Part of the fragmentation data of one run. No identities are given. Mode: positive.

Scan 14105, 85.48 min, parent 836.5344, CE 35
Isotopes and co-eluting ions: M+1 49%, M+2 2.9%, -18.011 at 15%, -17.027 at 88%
820.1414|100; 574.5667|75; 592.4736|48; 314.1623|34; 313.2889|32; 802.4261|22; 564.2402|18; 591.5349|18; 563.2746|18; 784.4714|17; 541.4248|16; 335.2984|13; 573.5178|13; 542.3858|12; 539.1615|9; 317.3451|7; 336.3158|6; 747.4938|6; 243.2391|5; 261.1295|5; 748.6310|4; 540.3892|4; 467.1503|4; 546.0641|4; 298.9942|4; 820.8875|3; 575.8709|3; 766.5496|3; 468.3217|3; 792.8997|3; 500.5569|3; 435.4347|3; 354.1321|3; 471.1758|3; 506.3970|3; 565.8841|2

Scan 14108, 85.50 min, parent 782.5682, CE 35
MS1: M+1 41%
502.3616|100; 520.4138|94; 503.4832|46; 521.4492|15; 408.4622|9; 455.2153|8; 723.4293|5; 561.2433|4; 599.6777|4; 600.6591|3; 765.8936|3; 683.8309|3; 580.4480|2

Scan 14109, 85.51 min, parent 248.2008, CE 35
121.9417|100; 105.0399|49; 109.0939|1

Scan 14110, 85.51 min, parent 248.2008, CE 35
121.9573|100; 104.9642|50; 123.0430|48; 172.9611|38; 105.9332|22; 114.9735|14; 231.1766|6; 117.0087|4; 101.0191|3; 174.9865|3; 193.1009|2; 189.0946|2; 109.0696|1

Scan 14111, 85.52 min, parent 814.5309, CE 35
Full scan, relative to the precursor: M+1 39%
797.1686|100; 797.7869|88; 551.2880|71; 505.5239|69; 271.2830|68; 683.6365|67; 779.5833|62; 397.1396|62; 652.9125|49; 714.0862|46; 806.2536|42; 717.2275|40; 665.6902|35; 735.6454|31; 667.2418|30; 259.2924|27; 333.0700|25; 362.1274|22; 578.2015|16

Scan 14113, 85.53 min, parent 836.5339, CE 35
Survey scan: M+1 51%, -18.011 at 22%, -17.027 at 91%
819.2263|100; 591.2769|74; 573.5331|73; 313.3823|58; 801.3987|43; 335.2745|35; 541.2960|33; 563.3690|32; 575.6376|10; 783.3046|10; 261.2251|7; 467.2726|7; 562.7648|7; 592.3320|5; 608.4327|4; 539.3278|4; 747.5272|4; 765.5663|4; 593.5641|4; 683.5220|4; 471.2883|3; 545.5424|3; 331.0725|3; 489.3696|2; 633.2916|2; 317.2834|2; 665.5467|2; 517.4560|2; 615.7457|2; 453.2782|2; 641.5632|2; 369.4008|2; 263.0192|2; 558.2836|1; 555.7671|1; 309.1855|1

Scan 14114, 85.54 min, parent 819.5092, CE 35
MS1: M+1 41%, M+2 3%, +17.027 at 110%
761.3273|100; 592.2573|39; 802.4726|35; 491.3463|35; 492.3697|30; 570.2901|15; 314.3530|13; 784.4576|13; 574.5185|11; 569.4916|10; 591.2023|9; 563.1874|8; 313.3200|8; 637.1909|7; 748.5341|5; 766.4738|5; 542.3113|4; 334.9501|4; 750.5668|3; 336.1683|3; 573.7408|3; 682.5980|3; 639.4543|3; 564.3008|2; 801.3775|2; 262.2566|2; 640.5082|2; 321.1861|2; 322.7754|2; 509.1953|2; 493.3669|2; 275.2009|2; 782.5097|2; 490.2767|2; 666.7165|2; 612.2783|1

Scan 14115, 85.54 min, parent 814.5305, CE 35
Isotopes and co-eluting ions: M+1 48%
797.1486|100; 551.3499|94; 798.1149|67; 577.3614|46; 287.2164|41; 491.3665|37; 243.0273|35; 778.9991|28; 609.3371|27; 757.1595|27; 745.1568|24; 621.4618|22; 583.7851|20; 605.7982|19; 703.5005|18; 515.2988|18; 567.4575|18; 455.1274|17; 252.3074|15; 563.3181|14; 505.6039|14; 499.4507|14; 407.3787|12; 370.8239|11

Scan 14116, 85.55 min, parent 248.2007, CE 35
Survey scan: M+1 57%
121.9790|100; 104.9546|47; 123.0697|29; 172.9125|25; 106.0465|13; 114.9625|9; 231.0796|3; 116.8930|3; 174.9987|2; 109.0902|1

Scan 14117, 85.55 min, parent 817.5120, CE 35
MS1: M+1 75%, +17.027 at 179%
591.3358|100; 799.4249|65; 313.3014|33; 573.4443|32; 561.3627|30; 539.3378|25; 335.2881|17; 615.5511|11; 261.1320|10; 763.5582|9; 781.5526|9; 317.1495|6; 655.4063|6; 745.4805|4; 507.4036|4; 782.4490|4; 627.5415|3; 513.2461|3; 433.6651|3; 352.9840|3; 421.2842|3; 583.4873|3; 699.7219|2; 657.2773|2; 505.5040|2; 735.5307|2; 579.4153|2; 481.3978|2; 785.7103|2; 582.8229|2; 393.1918|2; 524.9990|2; 727.3615|2; 734.4964|2; 377.2994|2; 684.6483|2

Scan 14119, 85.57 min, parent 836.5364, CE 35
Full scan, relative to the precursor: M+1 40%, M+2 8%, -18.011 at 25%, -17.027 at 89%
819.2718|100; 573.4476|89; 591.3255|83; 313.3491|59; 801.4909|43; 541.1883|38; 335.3325|28; 563.3893|24; 818.6227|19; 783.3817|12; 575.6430|11; 261.2402|8; 747.3284|7; 562.7792|7; 467.2582|6; 337.4110|5; 681.5675|5; 615.5359|5; 765.2204|4; 353.1773|4; 608.3870|4; 593.3544|3; 489.2950|3; 471.3155|2; 539.2672|2; 597.6576|2; 527.1830|2; 819.9411|2; 315.2207|2; 683.2267|2; 427.4873|2; 330.8443|2; 499.2142|2; 528.4741|2; 574.4453|2; 435.1891|1

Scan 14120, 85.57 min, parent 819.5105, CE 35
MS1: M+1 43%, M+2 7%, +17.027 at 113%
591.3082|100; 491.3671|76; 801.4014|49; 569.3433|45; 573.4788|32; 313.3535|24; 541.0813|23; 563.2488|23; 335.3971|20; 747.4922|14; 351.3008|12; 765.4800|10; 783.5820|7; 261.1909|7; 593.5631|7; 663.7060|6; 657.4241|6; 581.2951|5; 492.3666|5; 499.2692|5; 509.3113|4; 570.4231|4; 592.3384|4; 353.3309|4; 467.3890|4; 749.6278|3; 605.5060|2; 627.5447|2; 615.1707|2; 453.4979|2; 541.8359|2; 387.3584|2; 471.1154|2; 635.9553|2; 609.4586|2; 243.1203|2

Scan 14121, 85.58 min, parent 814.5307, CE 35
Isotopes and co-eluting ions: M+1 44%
797.6408|100; 653.2943|84; 783.2878|70; 658.3726|61; 289.0129|47; 771.2934|46; 531.2578|36; 657.3731|36; 523.4180|35; 449.5485|34; 474.4251|34; 568.3894|31; 633.6503|30; 345.1660|28; 270.2927|27; 441.4319|26; 281.2539|24; 287.1318|24; 556.9955|23; 589.9438|19; 609.4913|18; 701.6682|17; 584.3208|17; 534.7119|17; 472.3947|16; 769.6345|16; 485.3492|14; 555.5069|14; 589.0357|14

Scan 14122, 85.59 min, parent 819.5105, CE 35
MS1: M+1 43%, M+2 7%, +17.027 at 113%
761.4241|100; 592.3107|57; 492.4258|25; 491.2499|19; 802.4845|17; 570.4523|14; 574.6430|13; 569.3923|12; 313.2899|11; 542.2308|10; 784.3720|9; 591.3375|8; 541.4351|6; 637.5097|6; 335.3265|5; 317.3962|4; 453.5347|4; 748.3149|4; 749.1518|3; 766.3986|3; 573.5915|3; 314.2552|3; 468.0986|2; 540.7959|2; 782.4368|2; 639.7169|2; 658.5107|2; 490.0780|2; 785.1911|2; 649.5662|2; 664.5267|2; 589.2238|2; 367.3543|2; 413.3348|1; 564.5751|1; 546.2750|1

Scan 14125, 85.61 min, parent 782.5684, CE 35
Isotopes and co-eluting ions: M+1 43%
643.3901|100; 521.4028|80; 622.4852|79; 522.2422|53; 504.4848|44; 503.3167|38; 502.2908|26; 666.1478|21; 582.2663|20; 448.2161|15; 520.2856|15; 474.3225|15; 297.8359|12; 629.9308|12; 604.5195|11; 649.8386|10; 576.9294|10; 621.5598|8; 627.1739|6; 766.5679|6; 387.4503|6; 696.6760|5

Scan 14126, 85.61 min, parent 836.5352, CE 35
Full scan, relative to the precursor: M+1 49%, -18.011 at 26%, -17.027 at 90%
819.3071|100; 591.3793|98; 573.4427|93; 313.3851|68; 801.3007|66; 335.2947|54; 563.1456|49; 541.2671|41; 783.5486|21; 575.5906|14; 818.5743|11; 467.2407|9; 590.7375|9; 747.3976|9; 261.1689|9; 317.2695|8; 489.2529|6; 592.6214|6; 539.0394|5; 615.5370|4; 465.1808|4; 777.1616|3; 748.3865|3; 593.6068|3; 336.2538|3; 517.3589|3; 793.3051|3; 765.5136|3; 545.3881|3; 681.3644|3; 663.5654|3; 665.4435|2; 586.4240|2; 509.2656|2; 518.8606|2; 627.8215|2

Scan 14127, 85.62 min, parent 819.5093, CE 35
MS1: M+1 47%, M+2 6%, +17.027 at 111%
591.2573|100; 491.3469|92; 801.5941|60; 569.4139|35; 573.4980|35; 313.3306|34; 541.3448|28; 563.4255|21; 783.3165|16; 335.2656|15; 317.3331|12; 261.2057|10; 765.5543|10; 800.9427|9; 467.1540|8; 593.3961|8; 499.3052|8; 747.3712|7; 663.6202|6; 721.5714|5; 681.5578|5; 592.6784|5; 615.5775|5; 351.4068|5; 337.1091|4; 489.3073|4; 463.2097|4; 749.5201|4; 242.9750|4; 661.2945|3; 639.4069|3; 570.6440|3; 257.1396|3; 603.4548|3; 748.4494|3; 589.9996|2

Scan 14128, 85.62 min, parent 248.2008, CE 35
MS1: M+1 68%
121.9817|100; 104.9778|44; 123.0275|33; 173.1186|29; 106.0626|13; 115.0269|8; 117.0301|4; 231.0813|4; 174.8827|3; 100.9359|2; 109.0656|2; 221.2671|1

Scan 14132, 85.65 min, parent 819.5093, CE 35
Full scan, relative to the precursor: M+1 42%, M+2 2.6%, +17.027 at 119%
591.3207|100; 491.3719|70; 801.4225|58; 569.4013|43; 573.3623|34; 541.2802|29; 563.3410|15; 765.4693|14; 261.2569|13; 783.5819|12; 747.6207|9; 351.1674|8; 467.2269|7; 492.4419|6; 749.5392|4; 665.5786|4; 545.4471|4; 657.6082|4; 499.3589|4; 721.3896|3; 453.3321|3; 782.1088|3; 593.6382|3; 681.4636|3; 592.9743|3; 810.6196|3; 627.6891|2; 333.1840|2; 663.3966|2; 589.3318|2; 359.3159|2; 592.1779|2; 571.2087|2; 689.3359|2; 530.9935|2; 443.2982|2

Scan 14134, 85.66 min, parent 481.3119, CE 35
463.2474|100; 340.3839|81; 406.8221|8; 393.2587|7; 421.3095|7; 420.1465|6; 335.2667|6; 435.0801|4; 363.3301|2; 422.7042|2; 265.3105|2; 226.9385|2; 276.9140|1; 361.3040|1; 355.4059|1; 235.1831|1; 350.1146|1; 313.7621|1; 215.1421|1

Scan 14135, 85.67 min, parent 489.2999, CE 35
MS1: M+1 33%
471.3304|100; 321.2824|15; 400.8233|13; 355.1208|10; 319.2798|10; 221.0016|9; 312.6698|9; 433.4828|8; 416.3184|8; 431.2339|8; 429.5179|7; 173.0615|7; 471.9863|6; 317.0536|6; 419.5023|6; 279.1505|6; 457.4217|6; 178.8839|6; 378.7869|5; 375.3664|5; 404.3555|5; 357.0654|5; 447.3914|5; 249.0220|5; 331.1107|4; 453.8445|4; 297.2328|4; 337.2689|4; 397.3986|4; 396.7286|4; 239.1256|4; 340.1996|3; 369.2622|3; 459.5240|3

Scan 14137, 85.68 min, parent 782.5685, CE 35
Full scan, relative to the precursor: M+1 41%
622.4632|100; 504.4225|67; 643.4141|44; 520.4245|43; 522.3922|37; 521.4487|30; 502.4135|23; 503.2990|22; 556.6257|17; 739.7866|13; 443.0765|10; 766.2604|9; 531.6137|6; 686.8275|6; 583.1425|6; 752.5480|6; 305.0984|4; 711.2696|4; 385.4169|4; 434.4210|4; 415.4349|4; 600.5290|4; 648.7301|4; 559.6736|3

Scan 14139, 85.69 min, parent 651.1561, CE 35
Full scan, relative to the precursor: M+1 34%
271.0629|100; 519.1440|53; 432.9942|7; 565.0867|5; 475.1749|4; 403.2521|3; 620.3620|2; 501.1248|2; 633.2842|2; 632.3182|2; 483.0271|1; 327.0096|1

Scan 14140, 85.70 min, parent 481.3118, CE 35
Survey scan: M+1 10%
463.2930|100; 420.4548|7; 421.4051|4; 461.8369|3; 309.3493|3; 327.2022|3; 389.3747|2; 325.3549|2; 337.3244|2; 307.2835|2; 453.5146|2; 435.2788|2; 407.2957|2; 174.9777|2; 249.2492|1; 209.0234|1; 375.1216|1; 191.2025|1; 277.1116|1; 198.2348|1; 397.2804|1

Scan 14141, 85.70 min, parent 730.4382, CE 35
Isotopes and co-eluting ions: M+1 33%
533.2233|100; 695.2481|32; 566.5722|29; 677.2745|26; 589.5229|19; 467.2542|18; 667.4809|16; 313.2562|15; 659.6005|14; 507.3948|14; 351.3507|13; 517.2661|13; 712.0145|12; 720.4702|11; 596.7101|11; 717.6548|11; 543.7464|11; 405.2606|11; 533.9371|10; 461.7825|10; 586.3641|10; 438.8973|10; 699.9282|10; 501.3212|10; 700.6364|9; 707.3761|9; 596.0907|9; 282.9754|8; 613.2589|8; 514.2644|8; 697.7084|8; 620.4160|7; 408.3831|7; 236.9189|7; 583.5193|7; 310.2820|6

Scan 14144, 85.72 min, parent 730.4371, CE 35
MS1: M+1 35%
533.4067|100; 694.9380|21; 547.4678|21; 592.3726|18; 712.5726|15; 669.8279|12; 693.9299|12; 695.6035|11; 571.4307|10; 497.3237|9; 596.3618|8; 301.0226|8; 311.3527|8; 698.5955|8; 383.1472|7; 515.3317|7; 518.7730|6; 534.4501|6; 469.4016|6; 499.5176|6; 531.6911|6; 456.1969|6; 313.2178|5; 677.2986|5; 711.8351|5; 627.4879|4; 477.4166|4; 475.5638|4; 229.0845|4; 441.2073|4; 696.5316|4; 508.6085|4; 233.1344|4; 461.4437|3; 689.6988|3; 267.2820|3

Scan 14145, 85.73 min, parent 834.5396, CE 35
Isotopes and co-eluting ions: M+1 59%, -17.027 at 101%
817.2020|100; 591.3757|89; 573.5554|85; 313.3334|51; 335.2917|46; 799.4066|45; 539.3751|34; 561.4394|31; 781.4569|22; 745.5183|11; 763.5202|9; 261.2799|6; 243.1752|6; 590.6641|6; 469.3679|5; 693.8644|5; 677.6403|4; 727.4086|4; 672.6888|4; 451.3045|4; 525.3258|3; 608.1328|3; 279.2903|3; 615.6619|3; 693.2110|3; 577.5665|2; 704.7001|2; 329.2038|2; 317.3271|2; 681.5856|2; 464.5289|2; 663.4978|2; 499.4881|2; 489.3267|2; 579.0460|2; 507.2565|2

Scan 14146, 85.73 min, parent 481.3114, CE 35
463.2846|100; 339.1877|8; 419.4420|6; 421.3696|4; 407.3271|3; 420.3948|3; 423.3928|3; 464.5224|3; 435.3506|3; 337.1956|2; 295.1012|2; 305.1495|2; 364.3469|2; 323.3811|2; 223.2133|1; 212.9022|1; 303.1574|1; 317.3618|1; 417.3070|1; 215.2511|1

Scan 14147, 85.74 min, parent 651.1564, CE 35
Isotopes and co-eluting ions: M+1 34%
271.0021|100; 519.1887|59; 433.0052|6; 565.1160|5; 475.1860|3; 403.2371|2; 501.2294|2; 632.4474|1; 489.1899|1

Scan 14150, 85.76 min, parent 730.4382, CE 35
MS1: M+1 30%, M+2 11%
533.3696|100; 695.2544|39; 461.4041|22; 712.3785|15; 467.5601|14; 703.9941|13; 477.6859|12; 515.3978|10; 380.1348|9; 713.3290|8; 677.6425|8; 264.8681|7; 464.6563|6; 517.8047|6; 599.5346|6; 567.4033|5; 595.2482|5; 292.9338|5; 243.0273|5; 683.2120|5; 510.1310|5; 231.0800|5; 492.2737|5; 558.2391|4; 352.0606|4; 512.2767|4; 297.0739|4; 301.2281|4; 604.0132|4; 670.8288|4; 267.2699|4; 466.3011|4; 215.1160|3; 225.0298|3; 678.5716|3; 313.3575|3

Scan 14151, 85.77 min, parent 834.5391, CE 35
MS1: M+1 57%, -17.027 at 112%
591.2828|100; 817.3647|96; 313.3680|86; 573.4858|82; 799.2963|53; 335.3325|48; 539.2659|45; 561.3732|41; 781.4151|29; 763.5331|14; 317.3463|10; 816.7183|10; 243.1973|8; 745.2543|7; 465.2064|7; 499.6832|6; 487.2740|5; 543.3661|4; 277.0612|4; 544.4390|4; 596.0809|4; 514.1513|4; 665.5671|3; 425.2557|3; 693.6171|3; 271.7591|3; 775.3279|2; 502.4548|2; 799.9293|2; 663.3265|2; 495.7945|2; 469.2558|2; 555.2921|2; 657.1205|2; 433.0444|2; 585.6635|2

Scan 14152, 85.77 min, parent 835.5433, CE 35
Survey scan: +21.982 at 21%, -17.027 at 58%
818.3641|100; 574.5941|76; 592.3629|60; 800.4606|46; 313.3395|36; 314.3440|23; 336.1844|17; 335.3676|14; 782.5823|14; 817.4390|10; 562.2901|8; 539.3534|7; 573.5558|7; 719.4678|7; 590.9052|6; 591.6111|6; 650.2297|6; 540.2353|6; 609.2879|5; 465.1850|5; 801.6175|4; 682.5847|4; 629.3387|4; 775.1932|4; 746.5198|4; 666.8852|4; 763.3100|4; 485.4537|3; 589.6787|3; 473.5674|3; 728.2242|3; 367.2555|3; 482.2443|3; 456.2700|3; 522.2184|3; 792.2992|3

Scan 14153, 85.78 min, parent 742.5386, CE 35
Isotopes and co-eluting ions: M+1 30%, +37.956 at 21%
601.4673|100; 724.2996|37; 502.4244|23; 253.2215|16; 683.1401|16; 259.2993|13; 725.6226|13; 707.2482|12; 697.2897|12; 613.3163|11; 425.1356|10; 652.4097|10; 503.4846|10; 367.3456|9; 644.7717|9; 359.2718|9; 595.4467|8; 347.4227|8; 622.8561|8; 390.1306|8; 612.5750|8; 365.3969|8; 396.9798|8; 462.3803|8; 411.5047|8; 510.4021|7; 480.3400|7; 545.5673|7; 221.2773|7; 279.1396|7; 388.9636|7; 566.4321|6; 395.4024|6; 451.4557|6; 447.3023|6; 578.2797|4

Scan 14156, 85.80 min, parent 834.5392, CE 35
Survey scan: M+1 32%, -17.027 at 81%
573.5828|100; 591.3880|57; 539.4080|53; 817.5547|50; 313.3115|47; 816.8923|41; 335.3919|37; 799.4122|36; 561.2153|26; 572.8630|10; 745.4201|10; 487.1334|7; 608.3044|6; 507.7731|5; 665.5049|4; 781.1967|4; 763.6035|4; 590.0406|4; 243.2972|3; 703.0203|3; 317.3186|3; 465.3994|2; 330.9798|2; 369.3608|2; 773.5744|2; 517.5876|2; 631.4950|2; 427.3506|2; 377.2928|2; 404.3868|2; 415.3690|2; 693.5203|2; 361.4297|2; 720.6303|2; 727.2961|2; 506.1100|2

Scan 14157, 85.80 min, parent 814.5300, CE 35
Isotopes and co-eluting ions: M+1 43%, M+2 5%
796.3220|100; 729.4653|48; 580.3586|45; 479.0969|24; 397.3332|23; 778.6325|23; 787.2245|23; 634.3235|21; 652.0425|21; 246.9619|20; 770.4835|20; 646.4080|19; 513.9352|19; 670.2950|18; 608.3962|18; 598.0679|17; 751.4111|17; 537.0180|14; 651.2214|14; 743.6675|13; 255.2259|13; 776.4157|12; 694.7328|11; 588.4691|10; 733.6451|9; 520.2755|8

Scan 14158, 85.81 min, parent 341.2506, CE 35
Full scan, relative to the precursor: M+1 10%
323.1997|100; 243.1742|7; 121.0262|6; 134.9778|6; 247.2755|5; 231.1961|5; 305.2540|4; 299.0486|4; 149.1105|3; 259.1330|2; 205.2272|2; 183.0751|2; 313.2599|2; 245.2292|2; 187.0918|2; 157.0331|2; 173.1237|2; 169.0632|2; 324.2927|2; 295.2776|2; 285.1988|2; 159.1194|1; 106.9672|1; 196.9587|1; 223.1897|1; 312.3543|1; 142.9446|1; 280.7119|1; 164.9683|1; 151.1815|1; 147.0639|1; 281.3132|1; 123.0790|1; 283.1998|1; 217.0495|1; 203.1926|1

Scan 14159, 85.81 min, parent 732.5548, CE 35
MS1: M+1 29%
715.3692|100; 714.0353|89; 679.5432|57; 427.8405|52; 476.3285|52; 535.4601|48; 491.5513|44; 534.7938|42; 488.4359|36; 583.8640|36; 399.3333|33; 628.4576|32; 686.8822|32; 630.5884|29; 556.5203|27; 249.0913|26; 648.3359|26; 672.6498|26; 393.4747|26; 516.2455|25; 221.2281|25; 495.2952|25; 597.8808|25; 533.6213|22; 468.0749|21; 361.2864|21; 267.7596|20; 553.7382|20; 678.1782|20; 325.1414|20; 389.7266|20; 297.1445|19; 714.6937|18; 507.1787|18; 591.4423|18; 240.0411|17

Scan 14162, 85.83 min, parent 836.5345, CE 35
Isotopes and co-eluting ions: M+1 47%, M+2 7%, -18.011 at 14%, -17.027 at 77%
820.4037|100; 592.2626|79; 574.4910|79; 313.2507|46; 564.3987|35; 573.8265|33; 802.4091|28; 314.1875|27; 541.1959|26; 784.4539|23; 591.3942|23; 336.2236|22; 335.3250|22; 819.7564|21; 542.3928|15; 563.1121|15; 819.0891|10; 766.1498|9; 748.3401|9; 539.1937|7; 467.9830|5; 682.6081|5; 509.2759|4; 303.3513|4; 278.9200|3; 337.0234|3; 353.2672|3; 615.4493|3; 338.0158|3; 609.8414|3; 577.0366|3; 332.3966|3; 558.5721|3; 634.5768|3; 490.1268|2; 331.2526|2

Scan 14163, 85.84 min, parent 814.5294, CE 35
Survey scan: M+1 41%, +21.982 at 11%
796.6564|100; 681.2587|82; 481.5348|67; 652.4736|63; 753.3050|56; 699.9905|54; 535.3599|44; 752.2690|42; 642.4289|40; 420.3653|36; 454.7932|36; 341.3804|34; 646.4875|33; 493.0311|33; 461.6561|31; 256.2139|30; 337.2266|29; 519.7618|28; 676.2779|27; 634.4053|27; 451.3345|25; 782.2969|25; 321.3809|23; 588.9634|15

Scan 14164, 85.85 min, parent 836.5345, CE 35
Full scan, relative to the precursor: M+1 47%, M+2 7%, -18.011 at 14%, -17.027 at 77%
313.3511|100; 575.5687|82; 541.2563|71; 565.3380|48; 821.1747|44; 337.3289|25; 593.5285|24; 542.3884|23; 314.3035|23; 785.3482|19; 803.4992|18; 543.3746|16; 767.5535|12; 696.3284|11; 564.2687|10; 318.2762|10; 539.8583|9; 528.3474|9; 676.2628|8; 467.7647|8; 317.0880|8; 706.1037|7; 708.1719|7; 262.1834|7; 655.5033|6; 535.9088|6; 455.3240|6; 330.7221|6; 778.5511|6; 591.4216|5; 314.9850|5; 752.3329|5; 749.4761|5; 592.3922|5; 518.4161|5; 468.5098|5

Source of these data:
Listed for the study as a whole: Petroselinum crispum, blank sample
Mass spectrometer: LTQ-FT (Thermo Fisher Scientific)
Run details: treatment: greenhouse grown, 34S labeled; tissue: shoot; cultivar: Paramount; organism: Petroselinum crispum
Study: LC-MS analysis of parsley
